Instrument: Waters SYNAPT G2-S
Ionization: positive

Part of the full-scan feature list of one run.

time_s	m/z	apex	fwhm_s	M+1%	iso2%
583	224.8215	1.5e3	21	-	-
587	539.7665	5.2e3	16	-	-
587	724.8093	4.8e3	12	-	-
587	595.7339	4.0e3	16	-	-
587	222.8235	2.9e3	30	-	-
587	735.7253	2.3e3	21	-	-
592	557.8762	8.6e3	21	-	-
592	499.8318	8.5e3	16	-	-
592	695.7861	8.4e3	16	-	-
592	597.8084	8.4e3	16	-	-
592	835.6945	8.1e3	16	-	-
592	833.6960	7.8e3	17	-	-
592	637.7435	6.6e3	16	-	-
592	793.7623	6.3e3	16	-	-
592	655.8497	5.5e3	21	-	-
592	363.9190	5.4e3	16	-	-
592	791.6856	5.1e3	16	-	-
592	459.8973	4.8e3	21	-	-
592	555.7989	4.7e3	16	-	-
592	403.8533	4.6e3	16	-	-
592	653.7743	4.5e3	16	-	-
592	515.8633	4.5e3	12	-	-
592	737.7184	4.5e3	16	-	-
592	795.7610	4.4e3	21	-	-
592	639.7423	4.2e3	16	-	-
592	697.7811	4.2e3	16	-	-
592	599.8069	4.1e3	16	-	-
592	501.8297	3.9e3	16	-	-
592	679.6739	2.8e3	16	-	-
592	677.6754	2.8e3	21	-	-
592	736.7214	2.0e3	16	-	-
592	753.7518	1.9e3	16	-	-
592	207.9769	1.8e3	21	-	-
592	837.6966	1.7e3	21	-	-
592	809.6526	1.1e3	26	-	-
596	776.6511	5.2e3	21	-	-
596	670.7574	5.1e3	30	-	-
596	777.6503	4.9e3	17	-	-
596	820.7006	4.2e3	17	-	-
596	775.6538	3.8e3	21	-	-
596	842.5244	2.2e3	25	-	-
596	374.7501	1.2e3	25	-	-
599	722.7261	8.8e3	17	13	71
599	468.7301	8.4e3	21	-	-
599	748.6272	8.2e3	25	-	-
599	626.7463	7.4e3	21	-	-
599	568.7053	6.8e3	16	-	-
599	192.9069	6.6e3	17	-	-
599	664.6815	6.5e3	25	-	-
599	528.7701	6.3e3	21	-	-
599	430.7936	6.0e3	17	-	-
599	786.5614	5.3e3	16	-	-
599	704.6186	5.1e3	16	-	-
599	552.6737	4.8e3	21	-	-
599	802.5932	4.8e3	16	-	-
599	788.5599	3.8e3	25	-	-
599	627.8243	3.8e3	26	-	-
599	710.6901	3.7e3	21	-	-
599	612.7135	3.7e3	21	-	-
599	766.6582	3.1e3	21	-	-
599	246.0038	2.3e3	21	-	-
599	416.7611	1.7e3	21	-	-
604	454.6965	7.5e3	35	-	-
604	590.6102	7.4e3	26	59	76
604	372.7517	6.1e3	35	-	-
604	508.6652	5.0e3	35	-	-
604	606.6412	4.6e3	21	-	-
604	688.5873	3.5e3	21	-	-
604	690.5832	3.4e3	12	-	-
604	510.6637	3.0e3	30	-	-
604	744.5520	2.9e3	30	-	-
604	456.6945	1.3e3	30	-	-
608	204.0442	8.0e3	12	-	-
608	344.9978	6.2e3	26	-	-
608	846.5335	4.0e3	47	-	-
608	779.1528	2.6e3	47	65	57
608	705.1313	1.8e3	30	69	-
613	170.0929	2.4e3	35	-	-
617	527.2455	7.2e3	26	-	-
617	754.7809	4.8e3	21	91	-
617	825.5559	2.2e3	42	-	-
617	439.1932	1.4e3	21	-	-
621	357.2490	7.7e3	38	16	-
621	186.1063	6.0e3	47	-	-
621	822.5400	5.5e3	43	-	-
621	806.5665	4.3e3	38	45	-
621	178.1077	4.3e3	30	-	-
621	782.5665	3.8e3	38	53	-
621	124.0876	2.8e3	47	-	-
621	759.5697	2.6e3	43	-	-
621	260.1971	2.4e3	25	-	-
621	241.1544	1.9e3	30	-	-
621	701.4076	1.5e3	38	-	-
621	808.5844	1.4e3	33	-	-
625	189.0870	7.8e3	16	-	-
625	229.1550	7.6e3	17	-	-
625	304.1978	4.8e3	25	-	-
625	735.8017	3.4e3	21	-	-
625	366.0614	2.7e3	16	-	-
625	534.2959	2.1e3	38	-	-
625	786.6017	1.2e3	25	-	-
625	847.5425	1.1e3	30	-	-
625	122.0716	1.0e3	21	-	-
629	283.1223	7.0e3	25	-	-
629	427.0839	2.0e3	16	-	-
629	849.5553	1.2e3	38	-	-
629	497.2366	1.2e3	30	-	-
634	246.1812	6.5e3	59	-	-
634	203.1395	5.5e3	22	-	-
634	118.0868	2.2e3	47	-	-
634	280.0964	1.8e3	38	-	-
634	365.1568	1.3e3	54	-	-
634	334.3383	8.0e2	59	-	-
637	404.1061	4.5e3	17	-	-
637	758.5657	4.3e3	43	-	-
637	329.0747	2.5e3	17	-	-
637	760.5769	2.2e3	42	-	-
637	164.9883	2.0e3	33	-	-
637	817.3286	1.6e3	35	-	-
637	629.3142	9.7e2	26	-	-
642	758.2190	8.1e3	33	72	68
642	833.2402	5.2e3	33	82	46
642	213.1230	3.5e3	42	-	-
646	144.1023	6.6e3	14	-	-
646	832.2353	6.0e3	30	-	-
646	685.2022	4.9e3	67	-	-
646	686.1992	3.7e3	37	-	-
646	279.6861	3.2e3	21	-	-
646	627.1995	2.9e3	33	-	-
646	208.1698	2.8e3	42	-	-
646	429.2446	2.2e3	17	-	-
646	611.1824	2.1e3	84	-	-
646	184.0905	2.0e3	54	-	-
646	298.1867	1.8e3	42	-	-
655	212.1284	7.7e3	16	-	-
655	390.0901	5.8e3	17	-	-
655	578.3019	2.4e3	30	-	-
658	597.0498	7.6e3	16	-	-
658	320.1705	6.8e3	17	-	-
658	204.0869	5.4e3	25	-	-
658	254.0188	5.3e3	12	-	-
658	232.0829	3.5e3	30	-	-
658	328.1140	2.5e3	26	-	-
663	221.0188	8.0e3	16	-	-
663	126.0553	4.5e3	21	-	-
663	109.0290	3.1e3	16	-	-
663	307.1211	2.6e3	22	-	-
663	360.1493	2.3e3	26	-	-
667	395.0579	7.8e3	42	-	-
667	175.1194	7.0e3	17	-	-
667	159.0769	6.4e3	26	-	-
667	421.1210	6.4e3	21	-	-
667	130.0867	2.7e3	22	-	-
667	511.2961	2.6e3	21	-	-
667	286.1404	2.6e3	22	-	-
667	116.0710	2.5e3	30	-	-
667	357.2495	1.6e3	21	-	-
672	610.1826	3.5e3	149	-	-
672	263.1246	2.0e3	25	-	-
676	684.2009	6.8e3	35	-	-
676	240.2326	3.7e3	56	-	-
681	274.0920	8.7e3	16	-	-
681	230.0960	6.6e3	21	-	-
681	309.1287	6.5e3	21	-	-
681	216.0866	6.0e3	26	-	-
681	297.1447	4.8e3	21	-	-
681	358.1967	3.3e3	16	-	-
681	687.2012	2.4e3	68	-	-
681	202.0713	2.4e3	30	-	-
684	119.0107	5.4e3	25	-	-
684	300.2026	4.3e3	60	-	-
688	331.1115	8.6e3	21	-	-
688	774.3487	6.7e3	26	108	-
688	680.2025	6.7e3	30	54	-
688	236.9927	6.6e3	21	-	-
688	268.0511	4.3e3	17	-	-
688	362.1038	4.0e3	26	-	-
688	689.2078	2.3e3	30	-	-
688	252.0777	2.0e3	26	-	-
693	200.0407	8.9e3	26	-	-
693	245.0630	4.6e3	22	-	-
693	753.3618	2.1e3	25	-	-
693	752.3689	1.5e3	25	-	-
697	568.8403	9.0e3	17	-	-
697	520.9184	8.8e3	17	-	-
697	626.8824	8.7e3	17	-	-
697	408.1468	8.3e3	17	-	-
697	592.8014	7.5e3	17	-	-
697	332.9516	7.2e3	17	-	-
697	692.8533	6.6e3	17	-	-
697	401.2136	6.5e3	25	-	-
697	674.8044	6.2e3	17	-	-
697	708.8826	6.2e3	17	-	-
697	764.7369	6.2e3	26	-	-
697	650.8427	6.1e3	17	-	-
697	756.8059	5.6e3	17	-	-
697	423.1954	5.5e3	26	-	-
697	698.7670	5.0e3	17	-	-
697	314.9025	5.0e3	17	-	-
697	414.9546	4.8e3	14	-	-
697	424.1212	3.6e3	17	-	-
706	260.0530	8.4e3	21	-	-
706	314.9637	5.9e3	43	-	-
706	708.3725	2.0e3	30	-	-
711	296.9533	6.1e3	16	-	-
714	684.2008	6.6e3	115	-	-
714	261.1441	5.4e3	35	-	-
714	264.0897	2.5e3	34	-	-
718	240.2322	3.6e3	51	-	-
723	109.0288	9.0e3	26	-	-
723	286.9901	9.0e3	30	-	-
723	273.1080	7.9e3	18	-	-
723	471.1822	7.9e3	14	-	-
723	825.4061	7.5e3	26	26	-
723	225.0868	5.5e3	18	-	-
723	589.1423	5.4e3	18	-	-
723	208.0603	5.2e3	18	-	-
723	291.1177	4.6e3	18	-	-
723	333.0856	4.6e3	39	-	-
723	453.1703	4.3e3	30	-	-
723	297.1441	3.9e3	34	-	-
723	822.3977	2.2e3	34	-	-
723	778.3817	2.0e3	34	-	-
723	828.3855	1.8e3	39	-	-
727	242.6416	4.4e3	34	-	-
727	230.0953	4.3e3	43	-	-
727	186.1059	3.9e3	48	-	-
727	814.4160	2.4e3	39	-	-
727	809.3945	2.0e3	35	-	-
727	797.3958	2.0e3	34	-	-
732	748.1201	8.4e3	18	-	-
732	686.2015	3.1e3	90	70	-
732	845.4169	2.6e3	43	-	-
736	758.2186	7.2e3	166	-	-
736	740.3572	3.1e3	43	-	-
736	611.1824	1.5e3	39	-	-
741	465.9914	7.3e3	16	-	-
741	840.4042	5.0e3	25	-	-
741	833.4157	2.7e3	30	-	-
741	813.3963	2.7e3	25	-	-
741	833.3999	2.1e3	30	-	-
744	175.1196	3.0e3	34	-	-
744	806.3938	2.3e3	30	-	-
744	793.3785	2.2e3	30	-	-
744	844.4174	1.5e3	25	-	-
748	374.2140	7.4e3	39	-	-
748	759.2194	6.6e3	60	-	-
748	346.2079	4.4e3	21	-	-
748	129.1025	4.0e3	42	-	-
748	829.3944	2.9e3	60	-	-
748	493.2607	2.5e3	30	-	-
757	343.2081	4.1e3	18	-	-
762	126.0555	6.6e3	12	-	-
762	543.1640	6.6e3	14	-	-
762	301.1518	3.8e3	17	-	-
766	102.0554	6.2e3	17	-	-
766	246.1811	6.0e3	30	-	-
766	663.0889	4.3e3	30	-	-
766	273.1441	3.4e3	42	-	-
766	225.1238	3.0e3	34	-	-
766	397.2553	2.6e3	26	-	-
766	116.0710	2.4e3	86	-	-
766	244.1654	2.4e3	39	-	-
771	647.1158	5.8e3	35	-	-
771	831.4274	4.1e3	26	-	-
771	511.1824	2.9e3	16	-	-
771	835.2405	2.7e3	60	-	-
771	675.7759	2.3e3	16	-	-
774	529.9828	3.7e3	21	-	-
774	848.1881	3.7e3	21	-	-
774	849.6195	2.5e3	25	-	-
774	828.7851	1.9e3	25	-	-
774	833.4327	1.7e3	30	-	-
778	848.4192	3.5e3	26	-	-
778	849.4482	2.9e3	21	-	-
778	835.3771	2.0e3	25	-	-
783	833.2428	8.3e3	51	45	-
783	249.0633	8.2e3	14	-	-
783	147.1130	4.7e3	30	-	-
783	762.2084	3.9e3	25	-	-
787	812.5507	4.5e3	26	-	-
792	383.0131	8.5e3	14	-	-
792	778.3809	5.8e3	21	-	-
792	831.9859	2.1e3	26	-	-
795	206.1518	3.0e3	26	-	-
800	277.1389	6.2e3	16	-	-
800	259.1285	6.0e3	21	-	-
804	828.2511	3.8e3	42	-	-
808	846.3998	3.3e3	35	-	-
808	251.1138	2.8e3	17	-	-
813	846.1627	5.0e3	30	-	-
817	756.0038	5.0e3	34	-	-
817	827.4483	4.0e3	26	-	-
817	818.3886	4.0e3	39	-	-
822	806.1936	5.7e3	34	-	-
822	783.2809	5.6e3	42	103	-
822	807.1973	5.5e3	21	-	-
822	822.5544	5.0e3	25	-	-
822	849.8536	3.8e3	30	-	-
822	787.6243	3.4e3	39	-	-
825	824.3963	8.1e3	30	-	-
825	842.4106	8.0e3	73	-	-
825	822.4432	7.5e3	34	-	-
825	809.0964	6.4e3	44	-	-
825	841.6505	5.8e3	56	-	-
825	783.3887	5.5e3	55	-	-
825	842.8521	5.1e3	39	-	-
825	842.0936	4.7e3	56	-	-
825	817.3924	4.6e3	42	-	-
825	788.3842	4.4e3	39	-	-
825	834.2478	4.3e3	39	-	-
825	805.0026	4.3e3	21	-	-
825	846.2567	4.2e3	39	-	-
825	825.3475	4.1e3	39	-	-
825	832.1531	4.0e3	81	-	-
825	803.7615	3.7e3	35	-	-
825	755.8769	3.7e3	25	-	-
825	822.7563	3.6e3	42	-	-
825	801.4741	3.6e3	21	-	-
830	825.6505	8.5e3	21	53	-
830	847.4063	8.1e3	30	50	-
830	847.5568	7.1e3	44	-	-
830	786.2007	6.9e3	35	-	-
830	785.3905	6.8e3	26	-	-
830	767.1335	6.8e3	44	-	-
830	825.9045	6.5e3	30	-	-
830	842.0513	6.4e3	47	71	-
830	786.2437	6.3e3	26	-	-
830	808.1432	5.6e3	39	-	-
830	786.6651	5.6e3	34	-	-
830	766.8797	5.5e3	42	-	-
830	842.2515	5.0e3	39	-	-
830	845.4567	4.7e3	46	-	-
830	809.0446	4.6e3	42	-	-
830	838.2535	4.5e3	60	-	-
830	848.4964	4.2e3	39	-	-
830	800.9596	4.1e3	37	-	-
830	765.3759	4.1e3	39	-	-
830	802.1037	4.1e3	46	-	-
830	805.4451	3.9e3	42	-	-
830	827.7576	3.6e3	42	-	-
830	827.8940	3.4e3	34	103	-
834	832.4021	8.5e3	30	71	-
834	840.5453	7.5e3	16	-	-
834	832.6558	7.3e3	30	-	-
834	786.3908	7.0e3	34	-	-
834	840.9978	6.1e3	39	160	-
834	839.6981	5.9e3	51	-	-
834	801.2384	5.5e3	25	-	-
834	803.6367	5.3e3	25	-	-
834	806.0047	5.3e3	34	-	-
834	840.8045	5.1e3	63	145	-
834	805.8012	5.0e3	26	-	-
834	845.1501	4.7e3	39	-	-
834	803.3793	4.7e3	56	-	-
834	838.0381	4.1e3	35	-	-
834	802.4778	3.6e3	44	-	-
838	839.6355	8.6e3	44	-	-
838	841.1500	8.4e3	47	64	61
838	841.3518	7.9e3	55	-	-
838	799.2940	7.8e3	12	-	-
838	799.1878	6.0e3	46	-	-
843	808.7917	8.5e3	34	-	-
843	840.1543	6.7e3	26	-	-
843	800.1376	5.0e3	30	-	-
843	808.6827	4.4e3	39	-	-
847	808.7457	8.2e3	21	-	-
847	808.6986	7.1e3	42	-	-
847	808.8027	6.8e3	35	-	-
847	808.9500	5.7e3	42	-	-
847	809.9903	5.3e3	47	-	-
847	703.1658	5.1e3	22	-	-
847	800.1001	5.0e3	30	95	-
847	840.1035	4.7e3	38	-	-
852	809.1579	6.3e3	39	82	-
852	839.4625	3.9e3	35	-	-
852	829.2533	3.4e3	38	-	-
852	848.2634	3.3e3	30	-	-
852	809.3878	3.0e3	17	140	-
855	839.4056	7.3e3	38	-	-
855	845.7603	6.7e3	30	-	-
855	847.6358	3.7e3	26	-	-
860	763.4510	5.2e3	26	-	-
860	845.4085	3.9e3	30	-	-
860	615.3479	3.8e3	35	-	-
860	803.2365	3.5e3	56	-	-
860	838.3464	3.4e3	26	-	-
860	847.9548	3.3e3	21	-	-
864	841.4337	6.3e3	51	-	-
864	848.4123	5.7e3	37	-	-
864	842.3510	4.8e3	68	-	-
864	835.4112	3.8e3	33	-	-
864	800.3949	3.3e3	38	-	-
864	849.4545	3.3e3	30	-	-
868	763.3735	7.5e3	38	-	-
868	820.7869	4.8e3	33	-	-
868	813.1390	4.2e3	25	-	-
868	830.8679	3.5e3	26	-	-
868	839.0061	2.5e3	26	-	-
873	803.7002	5.8e3	30	-	-
